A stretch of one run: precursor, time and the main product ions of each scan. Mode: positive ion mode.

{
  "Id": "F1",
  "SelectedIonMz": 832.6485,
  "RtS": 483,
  "masses": [184.073, 361.273, 630.622, 649.515, 649.541, 773.503, 774.636, 797.666, 813.685, 832.655],
  "heights": [0.042, 0.020, 0.013, 0.011, 0.010, 0.042, 0.130, 0.011, 0.011, 1.000]
}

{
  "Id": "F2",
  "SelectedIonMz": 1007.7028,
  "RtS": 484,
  "masses": [184.073, 813.680, 1007.710],
  "heights": [0.110, 1.000, 0.179]
}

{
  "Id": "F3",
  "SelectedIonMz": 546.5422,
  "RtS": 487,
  "masses": [63.045, 89.060, 89.067, 133.081, 151.098, 195.037, 546.544],
  "heights": [0.014, 0.091, 0.016, 0.015, 0.407, 0.037, 1.000]
}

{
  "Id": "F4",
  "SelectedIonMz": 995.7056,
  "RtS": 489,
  "masses": [184.073, 783.672, 801.679, 995.708],
  "heights": [0.121, 0.011, 1.000, 0.195]
}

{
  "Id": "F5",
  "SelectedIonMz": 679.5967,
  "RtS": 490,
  "masses": [59.063, 60.066, 603.588, 677.480, 679.591],
  "heights": [0.243, 0.006, 0.020, 0.005, 1.000]
}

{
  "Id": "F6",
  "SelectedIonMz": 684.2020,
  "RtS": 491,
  "masses": [207.032, 221.085, 267.000, 281.052, 341.018, 355.069, 359.023, 400.996, 429.087, 684.199],
  "heights": [0.020, 0.044, 0.023, 0.038, 0.172, 0.112, 0.018, 0.013, 0.266, 1.000]
}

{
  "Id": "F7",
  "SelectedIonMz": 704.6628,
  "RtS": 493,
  "masses": [59.063, 184.073, 185.075, 264.271, 610.591, 628.603, 646.629, 669.484, 686.568, 704.662],
  "heights": [0.100, 0.054, 0.013, 0.007, 0.006, 0.029, 0.006, 0.006, 0.005, 1.000]
}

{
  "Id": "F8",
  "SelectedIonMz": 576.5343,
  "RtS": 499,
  "masses": [195.029, 382.225, 427.834, 479.388, 496.413, 559.368, 559.485, 559.526, 576.533],
  "heights": [0.012, 0.005, 0.017, 0.031, 0.038, 0.047, 0.060, 0.033, 1.000]
}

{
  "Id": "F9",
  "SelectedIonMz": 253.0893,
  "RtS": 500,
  "masses": [59.063, 88.938, 114.952, 116.968, 134.978, 152.988, 195.036, 253.089],
  "heights": [0.395, 0.020, 0.021, 0.616, 0.043, 0.025, 1.000, 0.103]
}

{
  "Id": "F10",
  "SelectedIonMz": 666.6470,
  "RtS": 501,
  "masses": [59.063, 282.277, 311.294, 337.272, 369.342, 630.608, 631.561, 648.621, 649.563, 666.642],
  "heights": [0.060, 0.019, 0.043, 0.028, 0.042, 0.020, 0.132, 0.205, 0.024, 1.000]
}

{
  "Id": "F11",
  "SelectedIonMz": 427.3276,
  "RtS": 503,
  "masses": [86.100, 101.059, 162.947, 184.072, 222.020, 232.990, 264.269, 410.295, 418.321, 427.325],
  "heights": [0.023, 0.022, 0.117, 0.041, 0.055, 0.028, 0.072, 0.077, 0.187, 1.000]
}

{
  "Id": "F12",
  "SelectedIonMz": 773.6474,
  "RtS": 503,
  "masses": [184.074, 264.269, 392.387, 614.618, 632.634, 712.596, 755.631, 755.665, 771.160, 773.646],
  "heights": [0.151, 0.041, 0.043, 0.286, 0.824, 0.029, 0.077, 0.030, 0.034, 1.000]
}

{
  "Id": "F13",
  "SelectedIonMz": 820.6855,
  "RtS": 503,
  "masses": [184.072, 186.077, 614.611, 762.597, 797.682, 803.695, 815.668, 815.691, 815.717, 817.704],
  "heights": [0.650, 0.110, 0.118, 1.000, 0.148, 0.115, 0.147, 0.212, 0.175, 0.096]
}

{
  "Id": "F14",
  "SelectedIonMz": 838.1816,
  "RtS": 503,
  "masses": [184.074, 614.624, 632.632, 654.612, 655.617, 778.603, 779.606, 834.987, 835.984, 838.187],
  "heights": [0.020, 0.019, 0.017, 0.557, 0.216, 1.000, 0.571, 0.022, 0.022, 0.123]
}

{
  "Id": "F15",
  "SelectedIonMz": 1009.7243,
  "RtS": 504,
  "masses": [184.073, 815.696, 1009.725],
  "heights": [0.113, 1.000, 0.193]
}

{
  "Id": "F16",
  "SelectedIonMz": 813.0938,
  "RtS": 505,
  "masses": [184.073, 264.268, 282.279, 614.621, 616.636, 632.631, 633.631, 650.642, 794.684, 795.688],
  "heights": [0.039, 0.335, 0.033, 0.131, 0.028, 0.496, 0.032, 0.051, 1.000, 0.075]
}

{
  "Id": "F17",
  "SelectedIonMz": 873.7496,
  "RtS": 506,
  "masses": [184.073, 815.697, 873.748],
  "heights": [0.157, 1.000, 0.142]
}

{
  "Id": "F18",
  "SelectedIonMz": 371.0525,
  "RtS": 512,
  "masses": [59.064, 116.969, 195.036, 208.880, 250.997, 268.951, 310.995, 329.001, 353.039, 371.058],
  "heights": [0.098, 0.382, 1.000, 0.069, 0.101, 0.183, 0.239, 0.167, 0.113, 0.876]
}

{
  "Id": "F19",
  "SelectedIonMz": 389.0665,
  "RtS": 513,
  "masses": [116.968, 134.978, 152.989, 195.036, 329.006, 371.054, 389.065],
  "heights": [0.268, 0.038, 0.017, 1.000, 0.014, 0.184, 0.067]
}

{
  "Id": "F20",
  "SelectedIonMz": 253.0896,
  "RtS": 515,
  "masses": [59.064, 88.937, 114.953, 116.968, 134.978, 152.990, 195.037],
  "heights": [0.429, 0.031, 0.024, 0.693, 0.051, 0.027, 1.000]
}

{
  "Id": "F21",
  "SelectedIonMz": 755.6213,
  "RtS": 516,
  "masses": [59.063, 369.354, 481.374, 496.425, 670.604, 693.603, 697.584, 737.544, 738.528, 755.623],
  "heights": [0.060, 0.022, 0.019, 0.057, 0.161, 0.045, 0.092, 0.031, 0.026, 1.000]
}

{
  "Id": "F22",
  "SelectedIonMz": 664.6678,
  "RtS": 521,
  "masses": [59.063, 278.286, 279.287, 628.629, 629.533, 629.548, 646.638, 647.536, 647.668, 664.665],
  "heights": [0.125, 0.039, 0.045, 0.038, 0.031, 0.037, 0.410, 0.079, 0.047, 1.000]
}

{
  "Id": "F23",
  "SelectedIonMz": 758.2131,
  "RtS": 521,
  "masses": [184.073, 221.083, 281.049, 326.965, 341.016, 355.066, 415.036, 429.088, 503.107, 758.218],
  "heights": [0.360, 0.037, 0.162, 0.035, 0.080, 0.050, 0.033, 0.073, 0.130, 1.000]
}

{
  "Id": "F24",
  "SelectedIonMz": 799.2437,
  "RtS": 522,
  "masses": [59.063, 184.073, 217.018, 393.042, 411.045, 587.058, 605.075, 739.572, 760.584, 799.242],
  "heights": [0.049, 0.159, 0.571, 0.055, 1.000, 0.082, 0.296, 0.040, 0.069, 0.508]
}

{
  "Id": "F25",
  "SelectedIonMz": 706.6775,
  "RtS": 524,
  "masses": [59.063, 184.072, 367.334, 385.346, 630.624, 647.546, 648.617, 671.564, 671.591, 706.678],
  "heights": [0.087, 0.018, 0.027, 0.120, 0.039, 0.023, 0.013, 0.013, 0.022, 1.000]
}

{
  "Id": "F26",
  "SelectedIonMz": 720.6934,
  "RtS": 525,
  "masses": [59.063, 184.071, 579.535, 644.611, 644.642, 660.616, 685.436, 703.486, 718.397, 720.693],
  "heights": [0.077, 0.017, 0.286, 0.013, 0.032, 0.013, 0.010, 0.033, 0.011, 1.000]
}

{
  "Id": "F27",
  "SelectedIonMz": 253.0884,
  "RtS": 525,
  "masses": [59.063, 88.937, 114.954, 116.968, 134.979, 152.989, 195.036],
  "heights": [0.430, 0.025, 0.021, 0.669, 0.063, 0.017, 1.000]
}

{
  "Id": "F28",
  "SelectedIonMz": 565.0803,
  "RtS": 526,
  "masses": [116.969, 195.035, 252.960, 268.949, 310.998, 329.007, 353.046, 369.893, 371.053, 565.089],
  "heights": [0.037, 0.256, 0.021, 0.045, 0.047, 0.116, 0.035, 0.014, 1.000, 0.064]
}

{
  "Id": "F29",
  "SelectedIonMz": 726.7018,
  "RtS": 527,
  "masses": [59.065, 165.091, 412.390, 453.349, 543.507, 668.609, 691.674, 709.592, 709.625, 726.701],
  "heights": [0.156, 0.154, 0.178, 0.166, 0.102, 0.353, 0.103, 0.078, 0.104, 1.000]
}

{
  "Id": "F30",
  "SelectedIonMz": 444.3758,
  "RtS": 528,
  "masses": [59.063, 250.172, 399.236, 399.257, 409.301, 427.299, 427.315, 427.342, 427.373, 444.382],
  "heights": [0.461, 0.125, 0.067, 0.090, 0.068, 0.116, 0.070, 0.186, 0.178, 1.000]
}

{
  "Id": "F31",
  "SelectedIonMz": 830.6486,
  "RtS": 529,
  "masses": [116.968, 184.073, 185.075, 195.035],
  "heights": [0.046, 1.000, 0.110, 0.687]
}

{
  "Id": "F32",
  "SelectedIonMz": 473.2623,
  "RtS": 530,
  "masses": [59.063, 116.967, 134.982, 195.036, 200.062, 237.082, 279.090, 415.062, 471.741, 473.266],
  "heights": [0.168, 0.170, 0.047, 0.796, 0.053, 0.568, 0.211, 0.032, 0.034, 1.000]
}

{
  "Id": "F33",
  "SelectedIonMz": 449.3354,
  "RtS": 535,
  "masses": [59.063, 116.967, 117.973, 197.042, 253.102, 389.143, 419.351],
  "heights": [1.000, 0.186, 0.047, 0.060, 0.274, 0.255, 0.353]
}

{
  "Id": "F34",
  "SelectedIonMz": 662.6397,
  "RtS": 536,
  "masses": [250.252, 262.252, 276.264, 278.288, 280.259, 326.298, 555.265, 626.621, 644.628, 662.635],
  "heights": [0.093, 0.372, 0.049, 0.049, 0.122, 0.053, 0.069, 0.201, 1.000, 0.925]
}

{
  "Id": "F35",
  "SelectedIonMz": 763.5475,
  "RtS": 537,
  "masses": [59.064, 184.073, 185.077, 264.267, 447.320, 632.600, 632.632, 715.591, 746.516, 763.550],
  "heights": [0.047, 0.197, 0.044, 0.020, 0.084, 0.018, 0.066, 0.054, 0.073, 1.000]
}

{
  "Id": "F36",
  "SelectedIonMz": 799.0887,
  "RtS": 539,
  "masses": [184.076, 217.017, 393.036, 411.043, 587.047, 605.070, 632.631, 633.634, 651.635, 781.076],
  "heights": [0.023, 0.587, 0.027, 1.000, 0.065, 0.319, 0.018, 0.029, 0.018, 0.044]
}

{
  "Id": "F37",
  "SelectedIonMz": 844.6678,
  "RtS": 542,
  "masses": [116.968, 134.977, 184.073, 185.076, 195.035, 632.624, 650.636, 672.614, 786.595, 844.664],
  "heights": [0.030, 0.007, 0.074, 0.006, 0.571, 0.029, 0.007, 0.006, 0.176, 1.000]
}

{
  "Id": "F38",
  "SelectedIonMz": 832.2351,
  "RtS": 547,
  "masses": [184.073, 221.082, 281.049, 355.069, 415.033, 429.088, 503.107, 649.517, 773.500, 832.237],
  "heights": [0.113, 0.039, 0.061, 0.248, 0.037, 0.040, 0.071, 0.106, 0.101, 1.000]
}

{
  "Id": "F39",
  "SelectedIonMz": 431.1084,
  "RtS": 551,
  "masses": [116.968, 134.978, 152.987, 195.036, 237.083, 312.294, 431.107],
  "heights": [0.155, 0.035, 0.017, 0.638, 1.000, 0.013, 0.069]
}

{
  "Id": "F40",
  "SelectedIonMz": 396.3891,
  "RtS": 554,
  "masses": [59.063, 101.061, 113.133, 149.023, 249.074, 261.142, 379.209, 379.251, 379.318, 396.390],
  "heights": [0.936, 0.361, 0.058, 1.000, 0.113, 0.092, 0.546, 0.146, 0.093, 0.443]
}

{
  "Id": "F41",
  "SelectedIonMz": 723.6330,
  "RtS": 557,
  "masses": [59.061, 327.234, 608.556, 660.655, 688.641, 706.501, 706.618, 723.632],
  "heights": [0.079, 0.041, 0.055, 0.058, 0.059, 0.120, 0.045, 1.000]
}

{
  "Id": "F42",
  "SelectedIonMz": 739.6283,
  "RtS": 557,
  "masses": [59.062, 495.465, 680.585, 680.616, 681.569, 681.617, 722.493, 739.622],
  "heights": [0.053, 0.031, 0.144, 1.000, 0.036, 0.144, 0.222, 0.829]
}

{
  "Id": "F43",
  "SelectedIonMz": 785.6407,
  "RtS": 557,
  "masses": [125.001, 184.073, 185.076, 195.031, 641.599, 641.626, 641.650, 696.573, 725.561, 785.639],
  "heights": [0.019, 0.617, 0.058, 0.025, 0.011, 0.034, 0.016, 0.011, 0.030, 1.000]
}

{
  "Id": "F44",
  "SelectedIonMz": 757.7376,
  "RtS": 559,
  "masses": [100.113, 184.072, 337.242, 338.243, 355.254, 356.261, 696.585, 697.585, 715.601, 757.741],
  "heights": [0.296, 0.032, 0.142, 0.097, 0.045, 0.027, 0.035, 0.389, 0.025, 1.000]
}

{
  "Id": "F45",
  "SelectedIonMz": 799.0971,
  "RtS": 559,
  "masses": [217.017, 393.035, 411.046, 518.494, 542.481, 587.067, 605.072, 780.710, 780.728, 799.097],
  "heights": [0.592, 0.040, 1.000, 0.032, 0.015, 0.015, 0.302, 0.034, 0.028, 0.164]
}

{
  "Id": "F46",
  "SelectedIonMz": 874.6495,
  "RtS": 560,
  "masses": [195.036, 217.018, 680.619, 874.644],
  "heights": [0.016, 0.468, 1.000, 0.896]
}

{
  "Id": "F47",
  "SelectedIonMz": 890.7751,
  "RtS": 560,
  "masses": [232.991, 573.486, 577.514, 591.484, 593.502, 599.501, 601.518, 696.592, 855.739, 890.771],
  "heights": [0.106, 0.157, 0.167, 0.124, 0.102, 0.125, 0.178, 0.105, 0.615, 1.000]
}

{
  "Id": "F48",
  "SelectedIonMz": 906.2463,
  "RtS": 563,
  "masses": [184.072, 221.083, 281.048, 341.015, 355.069, 429.088, 503.111, 889.219, 889.691, 906.255],
  "heights": [0.014, 0.032, 0.032, 0.045, 0.112, 0.175, 0.020, 0.012, 0.015, 1.000]
}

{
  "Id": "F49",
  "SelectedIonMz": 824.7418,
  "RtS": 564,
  "masses": [184.073, 264.268, 502.495, 525.395, 527.411, 544.509, 551.500, 601.515, 806.736, 824.741],
  "heights": [0.040, 0.233, 0.214, 0.093, 0.079, 0.058, 0.039, 0.274, 1.000, 0.415]
}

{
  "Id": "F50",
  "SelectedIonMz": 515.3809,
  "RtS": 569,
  "masses": [59.062, 195.032, 217.027, 237.084, 352.854, 454.999, 515.378],
  "heights": [0.127, 0.075, 0.146, 0.212, 0.057, 0.065, 1.000]
}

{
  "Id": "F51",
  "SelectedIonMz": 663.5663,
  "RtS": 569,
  "masses": [229.191, 257.232, 277.216, 295.226, 369.349, 439.190, 495.265, 551.318, 607.382, 663.561],
  "heights": [0.032, 0.043, 0.109, 0.245, 0.945, 0.030, 0.092, 0.056, 0.099, 1.000]
}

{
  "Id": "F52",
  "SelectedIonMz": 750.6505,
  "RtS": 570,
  "masses": [477.394, 479.408, 493.422, 494.497, 507.437, 535.476, 549.495, 709.374, 732.716, 750.654],
  "heights": [0.063, 0.130, 0.130, 0.054, 0.147, 0.053, 0.062, 0.110, 0.140, 1.000]
}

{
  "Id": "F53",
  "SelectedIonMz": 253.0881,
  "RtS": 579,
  "masses": [59.063, 88.939, 114.953, 116.969, 134.978, 152.987, 195.035, 253.089],
  "heights": [0.379, 0.018, 0.029, 0.637, 0.060, 0.027, 1.000, 0.142]
}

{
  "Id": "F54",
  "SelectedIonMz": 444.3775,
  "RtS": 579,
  "masses": [59.063, 185.113, 185.125, 250.182, 384.192, 409.364, 427.389, 444.376],
  "heights": [0.448, 0.052, 0.131, 0.183, 0.189, 0.273, 0.080, 1.000]
}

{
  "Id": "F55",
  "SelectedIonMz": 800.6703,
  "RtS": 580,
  "masses": [161.135, 184.074, 412.048, 501.388, 502.496, 520.508, 527.406, 577.513, 606.617, 800.669],
  "heights": [0.023, 0.055, 0.017, 0.122, 0.019, 0.018, 0.169, 0.426, 0.030, 1.000]
}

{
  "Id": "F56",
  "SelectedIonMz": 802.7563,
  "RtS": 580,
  "masses": [184.072, 264.268, 502.494, 503.403, 505.421, 522.521, 547.470, 601.516, 784.748, 802.758],
  "heights": [0.099, 0.178, 0.176, 0.063, 0.092, 0.082, 0.071, 0.231, 1.000, 0.426]
}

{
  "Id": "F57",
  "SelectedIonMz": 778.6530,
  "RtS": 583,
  "masses": [221.048, 473.328, 481.418, 491.335, 507.436, 521.452, 522.523, 743.613, 760.744, 761.630],
  "heights": [0.130, 0.214, 0.093, 0.161, 0.261, 0.100, 0.218, 1.000, 0.146, 0.224]
}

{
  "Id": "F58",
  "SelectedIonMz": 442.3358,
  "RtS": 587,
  "masses": [59.055, 59.062, 338.210, 384.226, 407.256, 407.388, 425.150, 425.301, 425.396, 442.331],
  "heights": [0.102, 0.048, 0.103, 0.109, 0.084, 0.056, 0.058, 0.843, 0.130, 1.000]
}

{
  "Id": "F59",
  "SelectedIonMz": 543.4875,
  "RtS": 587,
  "masses": [101.061, 147.115, 159.113, 173.127, 195.031, 226.009, 270.281, 325.298, 508.343, 543.483],
  "heights": [0.105, 0.126, 0.131, 0.183, 0.533, 0.470, 0.167, 0.063, 0.391, 1.000]
}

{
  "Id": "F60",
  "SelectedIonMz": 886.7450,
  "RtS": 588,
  "masses": [573.483, 575.498, 577.513, 589.478, 599.501, 601.513, 603.528, 613.476, 869.714, 886.740],
  "heights": [0.024, 1.000, 0.100, 0.015, 0.015, 0.015, 0.016, 0.039, 0.205, 0.547]
}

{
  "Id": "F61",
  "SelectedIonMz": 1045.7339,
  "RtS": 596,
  "masses": [116.970, 195.036, 700.527, 818.704, 823.642, 850.689, 851.698, 895.721, 900.704, 1045.733],
  "heights": [0.050, 0.941, 0.024, 0.017, 0.012, 0.014, 0.050, 0.016, 0.017, 1.000]
}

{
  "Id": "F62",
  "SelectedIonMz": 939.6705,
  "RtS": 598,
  "masses": [603.523, 604.532, 616.497, 624.501, 625.511, 626.518, 627.529, 628.532, 922.744, 939.673],
  "heights": [0.042, 0.062, 0.038, 0.048, 0.072, 0.161, 0.122, 0.286, 0.095, 1.000]
}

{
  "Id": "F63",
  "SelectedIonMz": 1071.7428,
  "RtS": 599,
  "masses": [116.969, 134.980, 195.036, 844.732, 849.680, 877.683, 877.727, 1071.747],
  "heights": [0.056, 0.015, 1.000, 0.025, 0.033, 0.020, 0.029, 0.969]
}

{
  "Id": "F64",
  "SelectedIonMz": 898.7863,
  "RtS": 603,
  "masses": [551.498, 577.507, 598.489, 599.498, 600.504, 601.506, 602.519, 603.524, 863.728, 881.742],
  "heights": [0.030, 0.034, 0.049, 0.322, 0.923, 1.000, 0.043, 0.061, 0.037, 0.602]
}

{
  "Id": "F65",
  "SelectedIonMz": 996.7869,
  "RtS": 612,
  "masses": [313.250, 339.290, 649.514, 651.527, 673.519, 675.537, 697.512, 846.749, 979.758, 996.791],
  "heights": [0.010, 0.010, 0.161, 0.135, 0.010, 0.024, 0.029, 0.016, 0.040, 1.000]
}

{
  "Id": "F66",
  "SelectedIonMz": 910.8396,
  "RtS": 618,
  "masses": [262.252, 589.515, 601.514, 611.497, 612.604, 613.515, 623.499, 625.514, 892.841, 893.750],
  "heights": [0.084, 0.807, 0.168, 0.210, 0.181, 0.176, 0.112, 0.149, 1.000, 0.322]
}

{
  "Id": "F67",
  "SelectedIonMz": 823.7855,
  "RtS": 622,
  "masses": [523.470, 524.474, 549.486, 550.489, 551.501, 552.505, 577.516, 578.520, 806.722, 821.099],
  "heights": [0.316, 0.552, 0.527, 1.000, 0.140, 0.300, 0.209, 0.518, 0.025, 0.016]
}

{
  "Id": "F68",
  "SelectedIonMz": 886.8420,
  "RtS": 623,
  "masses": [575.501, 587.500, 589.516, 591.531, 599.501, 601.516, 603.532, 613.516, 868.840, 869.753],
  "heights": [0.043, 0.440, 1.000, 0.088, 0.461, 0.413, 0.038, 0.050, 0.152, 0.296]
}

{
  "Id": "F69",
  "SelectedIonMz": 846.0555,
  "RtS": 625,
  "masses": [523.476, 546.559, 547.472, 549.479, 551.486, 551.515, 575.502, 577.523, 601.500, 828.807],
  "heights": [0.511, 0.250, 0.267, 1.000, 0.374, 0.302, 0.206, 0.635, 0.140, 0.317]
}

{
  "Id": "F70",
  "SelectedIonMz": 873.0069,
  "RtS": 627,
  "masses": [313.273, 551.500, 573.488, 575.500, 577.515, 599.498, 601.516, 837.720, 854.852, 855.741],
  "heights": [0.066, 0.411, 0.365, 1.000, 0.238, 0.867, 0.334, 0.061, 0.060, 0.274]
}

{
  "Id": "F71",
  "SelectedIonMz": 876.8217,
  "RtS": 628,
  "masses": [575.501, 576.504, 577.508, 578.518, 579.522, 601.517, 602.519, 603.522, 605.538, 859.762],
  "heights": [0.363, 0.875, 0.986, 0.827, 0.817, 0.325, 0.914, 1.000, 0.139, 0.325]
}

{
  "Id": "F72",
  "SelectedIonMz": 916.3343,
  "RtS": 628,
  "masses": [59.064, 610.872, 611.876, 612.883, 613.889, 614.893, 913.391, 916.332],
  "heights": [0.015, 0.146, 0.983, 0.919, 0.495, 0.056, 0.021, 1.000]
}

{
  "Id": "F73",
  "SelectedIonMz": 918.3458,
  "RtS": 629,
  "masses": [611.896, 612.884, 613.888, 614.897, 615.896, 915.389, 918.345],
  "heights": [0.046, 0.310, 1.000, 0.298, 0.027, 0.027, 0.645]
}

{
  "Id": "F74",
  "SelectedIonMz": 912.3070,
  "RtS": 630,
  "masses": [591.530, 607.850, 608.856, 609.863, 610.868, 611.875, 612.880, 613.886, 894.851, 912.309],
  "heights": [0.043, 0.218, 0.249, 0.238, 0.162, 0.112, 0.069, 0.029, 0.112, 1.000]
}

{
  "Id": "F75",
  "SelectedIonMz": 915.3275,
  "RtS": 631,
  "masses": [59.064, 609.864, 610.870, 611.877, 612.883, 613.889, 614.892, 896.867, 912.385, 915.327],
  "heights": [0.010, 0.045, 0.500, 0.527, 0.326, 0.111, 0.016, 0.009, 0.009, 1.000]
}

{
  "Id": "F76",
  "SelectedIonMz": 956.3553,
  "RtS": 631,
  "masses": [59.064, 100.114, 601.507, 602.531, 610.860, 611.872, 612.880, 762.577, 938.883, 956.349],
  "heights": [0.048, 0.017, 0.012, 0.011, 0.036, 0.028, 0.028, 0.013, 0.017, 1.000]
}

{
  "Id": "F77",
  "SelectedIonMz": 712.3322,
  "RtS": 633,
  "masses": [203.180, 222.160, 247.238, 273.265, 313.286, 369.348, 439.344, 453.372, 677.626, 694.651],
  "heights": [0.107, 0.245, 0.131, 0.091, 0.073, 1.000, 0.157, 0.071, 0.216, 0.109]
}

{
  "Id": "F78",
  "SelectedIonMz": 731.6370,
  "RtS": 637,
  "masses": [59.063, 59.086, 184.073, 410.375, 410.389, 731.640],
  "heights": [0.316, 0.008, 0.042, 0.007, 0.009, 1.000]
}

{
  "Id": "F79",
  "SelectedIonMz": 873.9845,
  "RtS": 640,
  "masses": [574.480, 574.591, 575.501, 576.509, 577.512, 600.498, 601.511, 602.512, 856.751, 856.840],
  "heights": [0.113, 1.000, 0.266, 0.538, 0.221, 0.281, 0.174, 0.161, 0.130, 0.268]
}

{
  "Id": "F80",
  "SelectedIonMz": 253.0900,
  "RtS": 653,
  "masses": [59.064, 88.935, 114.952, 116.968, 134.978, 152.987, 195.036, 236.175, 253.092],
  "heights": [0.369, 0.027, 0.022, 0.704, 0.058, 0.021, 1.000, 0.013, 0.082]
}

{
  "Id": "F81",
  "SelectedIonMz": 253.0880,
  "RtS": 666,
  "masses": [59.063, 88.937, 114.952, 116.968, 134.978, 152.989, 195.036, 253.090],
  "heights": [0.375, 0.018, 0.026, 0.688, 0.051, 0.031, 1.000, 0.108]
}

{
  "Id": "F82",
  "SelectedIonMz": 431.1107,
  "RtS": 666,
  "masses": [116.968, 134.978, 152.991, 195.036, 237.083, 431.109],
  "heights": [0.160, 0.021, 0.012, 0.698, 1.000, 0.080]
}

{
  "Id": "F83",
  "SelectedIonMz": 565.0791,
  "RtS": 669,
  "masses": [116.968, 195.035, 268.948, 310.997, 329.008, 353.041, 371.053, 565.078],
  "heights": [0.017, 0.206, 0.022, 0.041, 0.122, 0.026, 1.000, 0.095]
}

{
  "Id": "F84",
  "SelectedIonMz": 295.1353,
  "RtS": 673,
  "masses": [59.063, 114.953, 116.969, 134.979, 152.989, 195.036, 237.084, 295.138],
  "heights": [0.013, 0.011, 0.446, 0.051, 0.025, 0.818, 1.000, 0.033]
}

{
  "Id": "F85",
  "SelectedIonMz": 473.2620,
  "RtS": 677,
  "masses": [59.063, 116.968, 134.985, 152.989, 195.037, 237.083, 237.108, 279.092, 279.114, 473.261],
  "heights": [0.101, 0.163, 0.018, 0.025, 1.000, 0.706, 0.031, 0.285, 0.034, 0.803]
}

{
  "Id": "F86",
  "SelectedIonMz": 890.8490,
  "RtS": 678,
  "masses": [563.523, 575.495, 577.511, 591.566, 593.584, 603.526, 617.583, 619.601, 645.608, 890.845],
  "heights": [0.073, 0.179, 0.074, 0.873, 0.531, 0.173, 0.761, 0.245, 0.169, 1.000]
}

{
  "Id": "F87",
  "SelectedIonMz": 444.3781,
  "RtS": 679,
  "masses": [59.063, 185.113, 250.169, 328.141, 384.209, 409.396, 427.288, 427.327, 427.388, 444.377],
  "heights": [0.464, 0.110, 0.079, 0.068, 0.281, 0.076, 0.096, 0.096, 0.141, 1.000]
}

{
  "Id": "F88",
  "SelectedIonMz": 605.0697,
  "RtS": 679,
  "masses": [217.017, 217.108, 235.031, 411.046, 532.350, 588.396, 605.078],
  "heights": [1.000, 0.023, 0.016, 0.967, 0.021, 0.013, 0.126]
}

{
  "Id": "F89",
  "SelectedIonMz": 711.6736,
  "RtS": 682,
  "masses": [59.063, 237.082, 369.348, 640.386, 658.446, 676.440, 693.659, 693.680, 694.452, 711.674],
  "heights": [0.385, 0.064, 0.111, 0.090, 0.091, 0.393, 0.141, 0.062, 0.105, 1.000]
}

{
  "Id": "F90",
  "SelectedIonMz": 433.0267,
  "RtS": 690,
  "masses": [119.088, 120.088, 195.036, 217.018, 237.085, 238.085, 239.000, 239.089, 416.216, 433.027],
  "heights": [0.142, 0.125, 0.397, 0.350, 0.153, 0.098, 0.811, 1.000, 0.698, 0.373]
}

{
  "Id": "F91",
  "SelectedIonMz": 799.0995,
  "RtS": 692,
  "masses": [217.018, 393.036, 411.046, 587.062, 605.072, 799.100],
  "heights": [0.551, 0.028, 1.000, 0.036, 0.308, 0.179]
}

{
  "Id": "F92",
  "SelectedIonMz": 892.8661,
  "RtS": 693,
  "masses": [577.510, 591.568, 593.582, 619.599, 621.615, 647.635, 827.655, 845.667, 857.710, 892.857],
  "heights": [0.141, 0.081, 0.606, 0.832, 0.141, 0.135, 0.156, 0.101, 0.209, 1.000]
}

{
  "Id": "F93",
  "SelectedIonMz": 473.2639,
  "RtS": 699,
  "masses": [59.062, 116.968, 134.978, 152.988, 195.037, 237.082, 279.096, 412.968, 413.264, 473.263],
  "heights": [0.082, 0.154, 0.030, 0.031, 0.982, 1.000, 0.141, 0.050, 0.041, 0.645]
}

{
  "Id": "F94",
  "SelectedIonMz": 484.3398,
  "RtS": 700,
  "masses": [101.060, 175.129, 217.020, 217.140, 290.129, 422.191, 424.173, 431.311, 467.323, 484.345],
  "heights": [0.211, 0.057, 0.065, 0.051, 0.059, 0.038, 0.049, 0.033, 0.452, 1.000]
}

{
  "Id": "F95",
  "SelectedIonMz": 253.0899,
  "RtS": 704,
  "masses": [59.064, 88.937, 114.952, 116.968, 134.979, 152.990, 195.036, 253.090],
  "heights": [0.440, 0.024, 0.020, 0.703, 0.057, 0.023, 1.000, 0.101]
}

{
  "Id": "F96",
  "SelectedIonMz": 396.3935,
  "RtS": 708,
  "masses": [59.063, 101.061, 149.024, 261.150, 325.220, 351.242, 378.196, 379.212, 379.248, 396.395],
  "heights": [1.000, 0.304, 0.688, 0.135, 0.123, 0.097, 0.115, 0.446, 0.327, 0.454]
}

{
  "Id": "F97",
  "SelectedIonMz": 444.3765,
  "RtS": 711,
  "masses": [59.063, 185.116, 250.177, 362.187, 382.158, 384.205, 384.225, 427.309, 427.377, 444.379],
  "heights": [0.413, 0.075, 0.180, 0.056, 0.048, 0.093, 0.087, 0.127, 0.140, 1.000]
}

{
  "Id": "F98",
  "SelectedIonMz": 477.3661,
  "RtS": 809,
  "masses": [59.063, 116.969, 195.035, 217.017, 283.229, 334.950, 363.310, 416.955, 417.060, 477.369],
  "heights": [0.419, 0.106, 0.548, 0.112, 0.220, 0.160, 0.208, 0.189, 0.200, 1.000]
}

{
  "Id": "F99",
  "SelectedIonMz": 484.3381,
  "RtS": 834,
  "masses": [59.053, 101.061, 159.098, 195.038, 217.147, 399.191, 422.179, 424.193, 467.321, 484.345],
  "heights": [0.016, 0.138, 0.018, 0.018, 0.013, 0.017, 0.108, 0.030, 0.312, 1.000]
}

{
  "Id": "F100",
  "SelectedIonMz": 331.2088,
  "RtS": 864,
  "masses": [91.056, 92.060, 149.022, 150.027, 206.090, 270.944, 273.016, 296.183, 314.144, 331.210],
  "heights": [0.130, 0.072, 0.156, 0.097, 0.043, 0.049, 0.053, 0.041, 0.157, 1.000]
}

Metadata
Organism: Homo sapiens
Study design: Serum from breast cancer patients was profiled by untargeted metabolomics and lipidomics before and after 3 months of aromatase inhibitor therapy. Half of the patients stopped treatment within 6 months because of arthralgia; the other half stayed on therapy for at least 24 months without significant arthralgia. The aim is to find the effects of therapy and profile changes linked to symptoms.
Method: positive mode
Time: 3 months
Clinical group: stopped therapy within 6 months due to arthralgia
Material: serum
Treatment: aromatase inhibitor therapy
Title: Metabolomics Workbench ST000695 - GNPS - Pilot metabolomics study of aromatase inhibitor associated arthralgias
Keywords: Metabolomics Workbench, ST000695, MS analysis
